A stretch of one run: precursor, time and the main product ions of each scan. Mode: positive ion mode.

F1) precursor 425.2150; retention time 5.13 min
423.235 / 72, 409.281 / 295, 408.275 / 1000, 378.277 / 64, 328.213 / 83, 312.180 / 56, 310.199 / 90, 295.154 / 78, 274.178 / 50, 265.164 / 52, 229.161 / 65, 189.127 / 57, 165.052 / 52, 155.086 / 57, 149.092 / 57, 147.118 / 84, 145.100 / 92, 133.100 / 72, 123.079 / 133, 123.041 / 69, 107.086 / 107, 105.070 / 60

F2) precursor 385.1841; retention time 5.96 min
385.180 / 143, 383.183 / 1000, 367.301 / 50, 211.093 / 47, 191.102 / 49, 181.082 / 94, 173.134 / 52, 165.093 / 46, 145.103 / 45, 141.058 / 50, 123.079 / 76, 121.100 / 64, 121.065 / 74, 109.103 / 54, 97.062 / 44, 95.085 / 53

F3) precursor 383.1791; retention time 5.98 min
383.184 / 1000, 381.263 / 118, 381.207 / 47, 323.150 / 40, 322.320 / 41, 251.126 / 68, 223.125 / 36, 195.106 / 43, 179.074 / 42, 175.114 / 43, 164.149 / 37, 163.073 / 39, 139.078 / 71, 137.058 / 52, 123.041 / 47, 121.102 / 51, 121.063 / 95, 119.086 / 51, 113.061 / 39, 95.054 / 37, 93.071 / 49

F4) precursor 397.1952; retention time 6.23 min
397.199 / 1000, 331.952 / 66, 321.183 / 84, 283.246 / 68, 237.113 / 116, 209.080 / 97, 179.109 / 78, 163.150 / 64, 161.131 / 87, 157.014 / 68, 149.135 / 75, 147.114 / 113, 139.072 / 72, 139.006 / 69, 135.118 / 88, 133.102 / 69, 123.079 / 64, 123.042 / 122, 121.062 / 64, 109.098 / 73, 105.070 / 114, 95.086 / 62

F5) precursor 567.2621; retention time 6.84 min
567.259 / 852, 565.244 / 1000, 564.357 / 19, 540.268 / 21, 539.272 / 85, 538.230 / 31, 537.256 / 24, 523.274 / 77, 522.265 / 17, 521.255 / 21, 506.234 / 21, 493.226 / 27, 479.213 / 28, 477.188 / 24, 465.195 / 18, 297.138 / 17, 267.121 / 23, 237.112 / 18, 209.074 / 20, 191.104 / 17, 177.090 / 19, 123.042 / 20

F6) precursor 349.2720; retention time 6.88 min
349.270 / 1000, 347.253 / 67, 347.177 / 47, 235.093 / 49, 209.083 / 49, 123.117 / 55, 97.065 / 48

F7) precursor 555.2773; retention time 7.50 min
555.280 / 248, 553.378 / 123, 553.275 / 1000, 552.261 / 136, 524.262 / 121, 509.251 / 125, 311.143 / 84, 295.146 / 125, 281.133 / 100, 265.141 / 97, 253.098 / 92, 251.124 / 95, 237.107 / 126, 235.129 / 139, 209.076 / 121, 197.079 / 134, 195.102 / 130, 183.060 / 86, 181.087 / 177, 179.100 / 87, 137.057 / 142, 123.041 / 165

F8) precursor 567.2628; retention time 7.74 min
567.261 / 1000, 565.266 / 46, 549.257 / 28, 541.271 / 33, 540.273 / 91, 539.265 / 178, 538.260 / 32, 526.264 / 28, 525.272 / 43, 524.268 / 137, 523.271 / 203, 521.250 / 47, 495.278 / 73, 479.242 / 29, 477.262 / 32, 311.149 / 37, 295.116 / 33, 251.129 / 42, 237.107 / 49, 195.103 / 48, 193.086 / 32, 123.040 / 53

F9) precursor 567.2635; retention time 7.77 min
567.259 / 1000, 565.273 / 182, 549.251 / 104, 540.265 / 95, 539.275 / 408, 525.248 / 92, 524.265 / 116, 524.236 / 103, 523.272 / 344, 522.255 / 101, 495.274 / 149, 451.235 / 90, 450.242 / 97, 341.161 / 96, 323.148 / 145, 251.125 / 117, 237.110 / 143, 223.096 / 94, 209.078 / 95, 197.079 / 108, 123.042 / 125, 97.064 / 104

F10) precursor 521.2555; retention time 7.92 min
521.256 / 1000, 519.404 / 14, 519.264 / 153, 494.255 / 20, 493.264 / 38, 493.228 / 16, 463.246 / 27, 462.240 / 60, 461.360 / 20, 450.275 / 18, 449.272 / 30, 448.225 / 20, 293.138 / 13, 255.122 / 12, 249.108 / 12, 237.107 / 19, 197.081 / 15, 193.083 / 13, 181.086 / 13, 137.059 / 12, 123.084 / 14, 123.042 / 31

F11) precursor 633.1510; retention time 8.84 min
633.150 / 1000, 631.488 / 117, 631.449 / 127, 631.344 / 170, 341.164 / 95, 329.156 / 288, 325.156 / 90, 313.157 / 91, 311.144 / 106, 255.121 / 285, 237.111 / 213, 223.091 / 91, 211.093 / 97, 209.078 / 123, 197.078 / 106, 195.098 / 189, 183.063 / 136, 181.084 / 154, 179.103 / 171, 137.056 / 106, 123.080 / 110, 123.041 / 337

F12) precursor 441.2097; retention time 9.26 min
439.229 / 162, 351.174 / 141, 311.147 / 254, 309.166 / 137, 267.121 / 254, 255.117 / 311, 253.106 / 242, 251.124 / 313, 237.150 / 155, 237.108 / 511, 235.129 / 173, 223.092 / 128, 209.078 / 336, 197.080 / 286, 195.099 / 287, 193.085 / 274, 181.081 / 239, 179.068 / 276, 177.088 / 167, 165.051 / 153, 137.055 / 255, 123.041 / 1000

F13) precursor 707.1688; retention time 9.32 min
707.171 / 1000, 705.492 / 54, 705.381 / 90, 387.201 / 68, 357.070 / 58, 355.069 / 64, 329.162 / 94, 271.113 / 62, 267.122 / 59, 255.119 / 67, 251.127 / 62, 237.112 / 91, 235.129 / 47, 211.097 / 67, 209.080 / 89, 197.079 / 80, 195.097 / 55, 181.083 / 88, 179.105 / 54, 137.058 / 136, 123.082 / 55, 123.042 / 140

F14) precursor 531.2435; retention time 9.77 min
529.461 / 1000, 529.270 / 134, 295.152 / 136, 271.114 / 112, 267.119 / 151, 255.121 / 302, 251.125 / 117, 237.111 / 158, 225.074 / 120, 223.095 / 131, 211.094 / 241, 209.077 / 231, 197.078 / 292, 196.102 / 97, 195.101 / 202, 183.063 / 120, 181.082 / 161, 179.066 / 118, 165.052 / 123, 137.057 / 462, 123.079 / 129, 123.042 / 537

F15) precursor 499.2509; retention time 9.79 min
497.263 / 195, 369.190 / 201, 325.162 / 219, 295.152 / 241, 255.119 / 264, 253.143 / 176, 251.127 / 197, 237.110 / 505, 235.128 / 309, 223.096 / 311, 221.114 / 215, 209.078 / 176, 197.077 / 226, 195.101 / 345, 193.084 / 201, 181.083 / 691, 179.067 / 288, 163.072 / 193, 139.072 / 246, 137.057 / 364, 123.041 / 1000, 121.062 / 227

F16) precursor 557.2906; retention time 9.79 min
557.292 / 189, 369.191 / 201, 311.144 / 303, 295.155 / 218, 267.120 / 219, 255.120 / 247, 251.128 / 236, 239.124 / 191, 237.111 / 636, 235.130 / 333, 223.094 / 422, 211.092 / 243, 209.079 / 302, 197.078 / 382, 195.099 / 475, 193.085 / 236, 183.063 / 192, 181.083 / 335, 179.067 / 279, 163.071 / 224, 137.057 / 478, 123.042 / 1000

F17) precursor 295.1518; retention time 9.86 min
295.151 / 252, 293.173 / 139, 293.136 / 159, 239.089 / 69, 238.113 / 83, 237.109 / 1000, 235.124 / 101, 235.093 / 125, 207.101 / 95, 195.099 / 232, 183.064 / 70, 181.084 / 152, 180.073 / 96, 179.107 / 116, 179.068 / 789, 165.088 / 99, 159.116 / 62, 137.058 / 103, 135.081 / 62, 123.080 / 156, 123.042 / 165, 95.088 / 109

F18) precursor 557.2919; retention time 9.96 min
557.290 / 222, 555.314 / 191, 427.226 / 176, 329.156 / 213, 311.147 / 285, 309.166 / 184, 295.154 / 485, 255.118 / 313, 251.123 / 187, 237.110 / 604, 235.130 / 291, 223.094 / 295, 221.113 / 206, 211.093 / 177, 209.079 / 235, 197.077 / 288, 195.098 / 307, 193.083 / 277, 181.083 / 531, 179.068 / 244, 137.058 / 432, 123.041 / 1000

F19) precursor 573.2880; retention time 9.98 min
573.295 / 362, 571.500 / 270, 571.469 / 285, 329.153 / 405, 311.146 / 267, 295.154 / 428, 271.117 / 218, 269.135 / 266, 267.119 / 204, 255.122 / 549, 253.142 / 200, 253.104 / 228, 237.109 / 494, 223.097 / 282, 211.094 / 293, 197.079 / 538, 195.098 / 432, 181.083 / 640, 177.088 / 230, 137.058 / 411, 123.042 / 1000, 121.062 / 204

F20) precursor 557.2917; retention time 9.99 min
557.287 / 266, 351.178 / 164, 311.145 / 311, 295.153 / 355, 255.120 / 380, 253.139 / 295, 253.104 / 314, 251.126 / 280, 239.125 / 187, 237.110 / 447, 223.094 / 275, 221.120 / 161, 209.078 / 234, 197.079 / 412, 195.098 / 447, 193.084 / 185, 181.083 / 586, 179.068 / 206, 177.090 / 164, 165.052 / 208, 137.057 / 346, 123.042 / 1000

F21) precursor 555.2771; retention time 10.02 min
555.276 / 231, 552.638 / 299, 311.144 / 315, 309.168 / 227, 295.149 / 316, 267.120 / 241, 255.119 / 343, 253.103 / 206, 251.127 / 354, 237.111 / 503, 235.129 / 241, 211.093 / 210, 209.079 / 330, 197.077 / 377, 195.098 / 453, 193.082 / 277, 181.084 / 1000, 179.103 / 213, 179.067 / 269, 177.087 / 219, 137.058 / 554, 123.041 / 959

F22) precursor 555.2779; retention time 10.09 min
553.291 / 243, 311.144 / 313, 309.133 / 201, 295.153 / 339, 277.142 / 222, 267.123 / 229, 255.118 / 272, 253.142 / 240, 251.125 / 379, 237.110 / 822, 235.130 / 201, 211.097 / 236, 209.079 / 279, 197.080 / 316, 195.099 / 347, 193.086 / 291, 181.084 / 616, 179.069 / 214, 177.087 / 204, 137.058 / 449, 123.042 / 1000, 121.063 / 223

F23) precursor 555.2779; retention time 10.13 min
553.291 / 240, 311.147 / 302, 309.170 / 379, 307.151 / 243, 295.153 / 521, 267.123 / 329, 255.119 / 266, 253.105 / 258, 251.126 / 483, 239.125 / 231, 237.108 / 718, 223.095 / 412, 209.079 / 382, 197.078 / 595, 195.099 / 725, 193.084 / 343, 181.084 / 886, 179.105 / 255, 179.068 / 404, 137.057 / 465, 123.042 / 1000, 121.063 / 265

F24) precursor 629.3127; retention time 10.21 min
627.529 / 498, 341.156 / 423, 329.157 / 718, 325.161 / 325, 323.147 / 321, 311.146 / 347, 309.131 / 280, 295.152 / 458, 267.121 / 375, 255.119 / 333, 251.128 / 360, 237.110 / 550, 223.094 / 337, 211.094 / 305, 209.077 / 365, 197.079 / 580, 195.099 / 442, 193.082 / 360, 181.083 / 794, 137.058 / 502, 123.042 / 1000, 121.062 / 353

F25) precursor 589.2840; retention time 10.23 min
587.542 / 363, 587.468 / 314, 341.157 / 214, 329.157 / 706, 325.162 / 250, 295.153 / 220, 267.121 / 275, 255.121 / 422, 253.145 / 241, 251.124 / 295, 237.107 / 384, 235.130 / 285, 223.094 / 236, 221.115 / 201, 211.095 / 260, 209.080 / 250, 197.078 / 523, 195.099 / 331, 181.083 / 710, 177.088 / 198, 137.058 / 535, 123.042 / 1000

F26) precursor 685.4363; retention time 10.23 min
685.436 / 1000, 385.182 / 120, 367.176 / 98, 329.158 / 148, 323.147 / 105, 311.147 / 122, 309.131 / 126, 295.154 / 99, 269.134 / 113, 267.118 / 119, 255.120 / 231, 251.123 / 97, 237.109 / 130, 223.094 / 121, 211.093 / 97, 209.077 / 138, 197.078 / 179, 195.099 / 131, 193.083 / 100, 181.084 / 151, 137.057 / 182, 123.041 / 213

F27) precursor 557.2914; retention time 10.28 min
311.147 / 313, 295.151 / 435, 283.112 / 276, 267.122 / 320, 255.119 / 226, 253.141 / 233, 253.105 / 249, 251.126 / 229, 237.111 / 479, 235.131 / 266, 223.092 / 376, 211.096 / 229, 209.078 / 432, 197.079 / 477, 195.100 / 426, 193.082 / 326, 183.062 / 261, 181.083 / 457, 179.070 / 294, 137.056 / 280, 123.042 / 1000, 121.062 / 225

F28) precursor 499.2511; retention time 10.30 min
497.273 / 292, 369.190 / 263, 309.168 / 247, 295.156 / 413, 267.121 / 348, 255.121 / 382, 251.126 / 232, 237.109 / 700, 235.131 / 330, 223.094 / 259, 209.078 / 326, 197.079 / 371, 195.099 / 262, 193.083 / 371, 183.063 / 316, 181.083 / 726, 179.104 / 281, 179.068 / 424, 177.089 / 252, 137.059 / 695, 123.041 / 1000, 121.061 / 288

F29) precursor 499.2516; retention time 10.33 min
497.272 / 206, 309.166 / 264, 307.155 / 160, 295.151 / 405, 267.120 / 179, 255.122 / 394, 253.105 / 188, 251.125 / 216, 237.110 / 544, 235.132 / 272, 223.096 / 339, 209.078 / 360, 197.079 / 348, 195.099 / 306, 193.083 / 266, 183.063 / 190, 181.083 / 650, 179.103 / 195, 179.068 / 359, 137.058 / 426, 123.041 / 1000, 121.061 / 197

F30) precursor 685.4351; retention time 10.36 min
685.435 / 1000, 385.183 / 79, 381.189 / 88, 369.191 / 78, 341.158 / 93, 329.158 / 147, 311.147 / 96, 295.152 / 86, 255.119 / 98, 253.140 / 96, 253.103 / 78, 251.126 / 71, 237.111 / 131, 211.095 / 95, 209.077 / 109, 197.079 / 153, 195.099 / 110, 181.083 / 125, 179.070 / 79, 165.053 / 76, 137.058 / 175, 123.042 / 316

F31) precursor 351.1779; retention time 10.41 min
351.175 / 620, 349.235 / 139, 349.194 / 297, 349.165 / 324, 295.149 / 304, 293.171 / 196, 293.136 / 1000, 291.153 / 199, 291.118 / 150, 277.144 / 115, 249.109 / 115, 237.109 / 336, 235.130 / 187, 235.094 / 757, 223.094 / 323, 221.116 / 142, 209.077 / 225, 193.083 / 183, 181.083 / 251, 179.068 / 148, 163.074 / 177, 123.041 / 428

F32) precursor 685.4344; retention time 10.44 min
685.436 / 1000, 385.177 / 67, 381.186 / 90, 369.189 / 95, 329.157 / 111, 325.162 / 58, 323.145 / 52, 313.160 / 53, 295.151 / 68, 255.120 / 84, 251.127 / 48, 237.109 / 134, 223.094 / 56, 211.093 / 96, 209.079 / 107, 197.080 / 91, 195.098 / 92, 193.083 / 54, 181.083 / 98, 179.102 / 50, 137.058 / 119, 123.043 / 209

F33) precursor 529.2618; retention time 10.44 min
529.260 / 206, 527.281 / 183, 325.164 / 189, 279.123 / 167, 255.120 / 356, 253.142 / 161, 253.101 / 197, 251.128 / 167, 237.110 / 411, 235.133 / 184, 223.093 / 251, 221.116 / 217, 211.094 / 269, 209.078 / 616, 197.079 / 312, 195.099 / 330, 193.084 / 247, 181.084 / 479, 179.066 / 301, 165.052 / 163, 137.057 / 595, 123.041 / 1000

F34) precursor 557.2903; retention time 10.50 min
555.277 / 275, 329.155 / 217, 313.163 / 281, 311.149 / 429, 309.168 / 268, 295.150 / 428, 281.138 / 207, 269.136 / 276, 255.120 / 245, 251.128 / 216, 237.110 / 594, 235.130 / 348, 223.094 / 260, 211.092 / 276, 209.080 / 471, 197.078 / 395, 195.100 / 491, 193.083 / 219, 181.084 / 818, 179.068 / 432, 137.057 / 512, 123.041 / 1000

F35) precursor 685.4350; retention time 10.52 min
685.436 / 1000, 683.620 / 80, 385.184 / 95, 381.185 / 69, 369.187 / 94, 341.155 / 95, 329.157 / 95, 325.163 / 96, 323.147 / 87, 295.152 / 76, 255.121 / 100, 253.104 / 83, 237.109 / 128, 211.094 / 65, 209.079 / 112, 197.079 / 117, 195.099 / 79, 193.084 / 89, 181.084 / 90, 179.069 / 75, 137.057 / 127, 123.042 / 210

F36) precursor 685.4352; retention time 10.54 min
685.436 / 1000, 381.190 / 60, 369.187 / 66, 341.157 / 55, 329.158 / 118, 325.163 / 72, 311.146 / 54, 309.165 / 54, 295.153 / 74, 267.119 / 66, 255.120 / 104, 253.106 / 64, 237.111 / 126, 223.093 / 51, 209.077 / 119, 197.077 / 133, 195.100 / 102, 193.083 / 107, 181.084 / 130, 179.068 / 52, 137.059 / 125, 123.041 / 205

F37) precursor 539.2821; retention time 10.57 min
537.303 / 362, 537.258 / 357, 409.217 / 321, 351.182 / 258, 295.153 / 771, 293.172 / 290, 293.135 / 281, 282.279 / 242, 253.141 / 310, 251.124 / 399, 237.110 / 723, 235.131 / 451, 223.095 / 260, 209.080 / 444, 197.080 / 344, 195.099 / 497, 193.084 / 473, 181.083 / 829, 179.067 / 421, 177.088 / 298, 137.057 / 275, 123.042 / 1000

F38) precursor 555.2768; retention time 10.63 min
553.305 / 265, 553.263 / 217, 353.194 / 210, 311.146 / 305, 309.166 / 206, 307.151 / 203, 295.150 / 350, 283.117 / 207, 267.121 / 212, 237.109 / 528, 235.130 / 349, 223.094 / 322, 221.115 / 303, 209.079 / 386, 197.078 / 284, 195.097 / 366, 193.083 / 236, 181.083 / 580, 179.066 / 226, 137.058 / 494, 123.041 / 1000, 121.064 / 306

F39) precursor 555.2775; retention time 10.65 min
555.286 / 252, 553.290 / 305, 552.638 / 247, 351.176 / 248, 311.146 / 347, 295.154 / 375, 267.119 / 278, 255.120 / 492, 253.105 / 327, 251.126 / 436, 237.111 / 674, 235.134 / 316, 223.093 / 349, 209.079 / 253, 197.078 / 397, 195.099 / 548, 181.083 / 847, 179.104 / 273, 179.069 / 317, 177.088 / 300, 137.057 / 361, 123.043 / 1000

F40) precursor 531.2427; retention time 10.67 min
529.418 / 254, 529.258 / 288, 283.120 / 220, 271.113 / 230, 269.138 / 239, 267.117 / 202, 255.121 / 574, 253.105 / 199, 251.126 / 246, 237.112 / 405, 223.095 / 259, 211.093 / 355, 209.078 / 441, 197.078 / 641, 195.098 / 378, 193.083 / 293, 183.065 / 175, 181.084 / 605, 165.050 / 173, 137.058 / 672, 123.042 / 1000, 121.062 / 191

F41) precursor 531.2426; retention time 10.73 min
529.452 / 248, 529.382 / 130, 529.286 / 125, 325.161 / 184, 267.121 / 219, 255.121 / 450, 253.140 / 188, 253.106 / 167, 251.127 / 227, 237.111 / 281, 211.095 / 277, 209.080 / 359, 207.098 / 130, 197.079 / 460, 195.100 / 258, 193.084 / 245, 183.065 / 124, 181.083 / 511, 179.067 / 181, 165.054 / 198, 137.058 / 483, 123.042 / 1000

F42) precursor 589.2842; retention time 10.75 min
587.546 / 451, 587.465 / 299, 329.157 / 534, 311.146 / 262, 255.122 / 451, 251.125 / 221, 237.110 / 539, 235.129 / 199, 211.094 / 352, 209.077 / 370, 197.077 / 765, 195.100 / 521, 183.063 / 208, 181.083 / 456, 179.104 / 299, 179.070 / 237, 165.051 / 221, 163.072 / 234, 138.063 / 237, 137.058 / 583, 123.042 / 1000, 121.062 / 286

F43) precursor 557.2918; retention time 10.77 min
325.163 / 242, 311.145 / 240, 309.170 / 275, 295.152 / 405, 255.121 / 414, 253.105 / 372, 251.124 / 269, 237.110 / 853, 235.132 / 317, 223.094 / 251, 209.080 / 316, 207.096 / 229, 197.079 / 496, 195.101 / 412, 193.085 / 237, 183.062 / 262, 181.084 / 663, 179.068 / 236, 177.088 / 236, 137.057 / 456, 123.042 / 1000, 121.062 / 348

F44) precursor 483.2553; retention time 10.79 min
483.253 / 269, 481.269 / 311, 481.232 / 264, 353.194 / 268, 295.151 / 652, 255.121 / 261, 253.143 / 270, 237.109 / 985, 235.131 / 414, 223.095 / 701, 221.114 / 375, 209.077 / 423, 197.078 / 393, 195.099 / 603, 193.083 / 300, 181.083 / 1000, 179.104 / 309, 179.067 / 492, 177.089 / 296, 137.057 / 585, 123.042 / 988, 121.062 / 306

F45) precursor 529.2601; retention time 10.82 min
529.265 / 404, 527.285 / 256, 325.161 / 236, 295.153 / 225, 283.115 / 381, 267.120 / 418, 255.121 / 555, 253.104 / 277, 251.125 / 296, 237.110 / 431, 223.095 / 472, 211.093 / 368, 209.077 / 492, 197.079 / 396, 195.098 / 274, 193.085 / 253, 181.082 / 606, 179.104 / 254, 179.068 / 296, 165.054 / 235, 137.057 / 764, 123.042 / 1000

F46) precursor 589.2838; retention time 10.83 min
587.551 / 470, 587.456 / 206, 587.313 / 276, 329.158 / 647, 311.146 / 242, 283.118 / 205, 269.136 / 178, 267.120 / 182, 255.119 / 428, 237.111 / 410, 235.132 / 196, 223.095 / 191, 211.094 / 376, 209.079 / 340, 197.079 / 665, 195.099 / 327, 193.083 / 298, 183.061 / 177, 181.084 / 462, 179.067 / 312, 137.057 / 581, 123.041 / 1000

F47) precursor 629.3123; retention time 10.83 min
629.310 / 383, 627.340 / 320, 385.185 / 314, 329.157 / 878, 327.137 / 291, 325.163 / 326, 323.143 / 284, 313.165 / 355, 311.147 / 488, 309.171 / 289, 295.150 / 395, 255.122 / 714, 237.108 / 536, 223.095 / 334, 209.079 / 345, 197.079 / 801, 195.098 / 505, 193.085 / 340, 183.063 / 363, 181.084 / 727, 137.058 / 584, 123.042 / 1000

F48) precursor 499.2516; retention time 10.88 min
499.250 / 188, 497.262 / 196, 325.160 / 169, 311.149 / 159, 309.166 / 291, 295.152 / 354, 255.120 / 326, 251.126 / 335, 237.110 / 673, 235.129 / 303, 223.095 / 329, 209.078 / 221, 197.080 / 340, 195.098 / 304, 193.082 / 314, 183.062 / 244, 181.083 / 645, 179.104 / 288, 179.067 / 263, 177.087 / 217, 137.057 / 353, 123.042 / 1000

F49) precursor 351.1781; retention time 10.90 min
351.176 / 628, 349.230 / 169, 349.194 / 396, 349.163 / 252, 295.148 / 134, 293.137 / 1000, 291.154 / 275, 291.120 / 151, 265.140 / 172, 237.111 / 244, 236.098 / 115, 235.130 / 97, 235.094 / 487, 223.097 / 196, 209.079 / 95, 193.084 / 285, 183.063 / 91, 181.086 / 107, 179.103 / 109, 179.068 / 253, 163.073 / 198, 123.040 / 137

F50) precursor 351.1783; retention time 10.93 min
351.176 / 529, 349.195 / 510, 295.149 / 133, 294.141 / 157, 293.137 / 1000, 291.155 / 156, 291.123 / 174, 279.159 / 137, 237.108 / 274, 235.129 / 136, 235.094 / 603, 233.118 / 127, 223.094 / 279, 221.116 / 236, 219.098 / 153, 209.082 / 198, 193.082 / 391, 181.083 / 219, 179.106 / 153, 179.069 / 323, 163.074 / 119, 123.042 / 602

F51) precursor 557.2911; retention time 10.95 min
557.292 / 231, 311.144 / 217, 295.150 / 386, 255.121 / 364, 251.126 / 381, 237.109 / 691, 235.130 / 271, 223.094 / 358, 211.093 / 228, 209.078 / 325, 197.079 / 563, 195.099 / 534, 193.083 / 259, 183.062 / 247, 181.084 / 755, 179.105 / 195, 179.068 / 489, 177.090 / 312, 164.080 / 199, 163.073 / 232, 137.057 / 435, 123.042 / 1000

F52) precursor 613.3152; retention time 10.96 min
613.320 / 277, 351.177 / 282, 329.156 / 475, 323.146 / 304, 311.145 / 365, 309.169 / 272, 309.130 / 271, 295.151 / 392, 267.121 / 260, 255.121 / 395, 253.105 / 280, 251.124 / 275, 237.111 / 686, 235.131 / 294, 223.096 / 360, 209.079 / 536, 197.078 / 547, 195.099 / 365, 193.083 / 406, 181.083 / 701, 137.056 / 514, 123.042 / 1000

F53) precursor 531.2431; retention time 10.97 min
529.463 / 224, 529.434 / 186, 529.261 / 200, 295.150 / 199, 269.136 / 206, 267.121 / 403, 255.122 / 458, 251.128 / 193, 237.111 / 379, 223.094 / 284, 221.117 / 201, 211.093 / 498, 209.078 / 424, 197.079 / 379, 195.099 / 382, 183.064 / 193, 181.084 / 469, 179.070 / 295, 165.053 / 331, 138.065 / 195, 137.058 / 458, 123.042 / 1000

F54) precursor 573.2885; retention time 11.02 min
573.295 / 446, 571.308 / 312, 329.157 / 490, 325.159 / 288, 311.146 / 332, 295.150 / 508, 269.136 / 281, 255.122 / 510, 253.102 / 301, 251.125 / 311, 239.125 / 293, 237.110 / 759, 235.129 / 264, 211.094 / 354, 209.079 / 549, 197.078 / 563, 195.099 / 582, 181.083 / 917, 179.068 / 292, 137.057 / 653, 123.042 / 1000, 121.062 / 255

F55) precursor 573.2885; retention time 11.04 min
571.306 / 281, 369.190 / 278, 329.157 / 610, 325.162 / 323, 313.162 / 273, 311.144 / 290, 295.152 / 449, 269.135 / 256, 267.122 / 314, 255.120 / 558, 237.109 / 580, 235.131 / 273, 223.096 / 309, 211.096 / 355, 209.076 / 314, 197.079 / 855, 195.099 / 652, 193.087 / 316, 181.083 / 1000, 179.067 / 227, 137.057 / 774, 123.042 / 900

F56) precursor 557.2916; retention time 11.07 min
557.288 / 277, 555.307 / 265, 311.145 / 445, 295.151 / 638, 267.118 / 267, 255.121 / 420, 253.140 / 318, 253.105 / 287, 251.125 / 468, 237.110 / 744, 235.131 / 349, 223.095 / 320, 211.094 / 265, 209.078 / 383, 197.079 / 340, 195.098 / 758, 193.084 / 325, 181.082 / 717, 179.068 / 380, 137.057 / 366, 123.041 / 1000, 121.063 / 301

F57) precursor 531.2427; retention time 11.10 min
529.424 / 290, 529.269 / 235, 325.163 / 204, 311.143 / 190, 295.153 / 219, 271.114 / 254, 267.121 / 399, 255.121 / 793, 253.105 / 225, 251.125 / 223, 237.110 / 360, 223.094 / 243, 211.094 / 385, 209.079 / 492, 197.078 / 708, 195.098 / 348, 193.085 / 272, 183.063 / 256, 181.084 / 463, 138.063 / 180, 137.057 / 772, 123.042 / 1000

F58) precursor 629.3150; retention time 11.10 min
629.318 / 287, 369.189 / 212, 329.156 / 600, 325.161 / 245, 323.145 / 355, 313.163 / 290, 311.147 / 276, 309.131 / 218, 295.152 / 260, 269.135 / 256, 267.117 / 220, 255.120 / 529, 253.102 / 253, 237.110 / 572, 209.078 / 381, 197.079 / 453, 195.099 / 389, 183.063 / 214, 181.083 / 696, 177.088 / 236, 137.059 / 396, 123.042 / 1000

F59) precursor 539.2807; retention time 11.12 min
539.284 / 93, 537.259 / 79, 351.175 / 88, 299.308 / 188, 295.150 / 191, 283.280 / 156, 282.279 / 1000, 281.294 / 144, 267.120 / 87, 251.123 / 112, 237.110 / 232, 235.132 / 108, 223.094 / 85, 209.079 / 106, 197.079 / 108, 195.099 / 117, 193.083 / 88, 181.083 / 172, 179.068 / 120, 163.074 / 104, 137.057 / 94, 123.041 / 214

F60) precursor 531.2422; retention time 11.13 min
529.355 / 141, 529.277 / 180, 343.170 / 122, 325.160 / 146, 269.135 / 149, 267.117 / 208, 255.119 / 389, 251.125 / 170, 239.091 / 134, 237.109 / 266, 223.092 / 158, 211.095 / 366, 209.078 / 175, 197.076 / 420, 195.099 / 251, 183.062 / 157, 181.083 / 366, 179.104 / 168, 179.069 / 216, 165.051 / 123, 137.057 / 467, 123.042 / 1000

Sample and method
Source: Ceratotherium simum simum
Instrument: maXis
Preparation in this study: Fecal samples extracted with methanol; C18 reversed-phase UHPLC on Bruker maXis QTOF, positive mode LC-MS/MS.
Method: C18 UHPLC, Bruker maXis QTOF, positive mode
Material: feces
Extract: methanol
Study: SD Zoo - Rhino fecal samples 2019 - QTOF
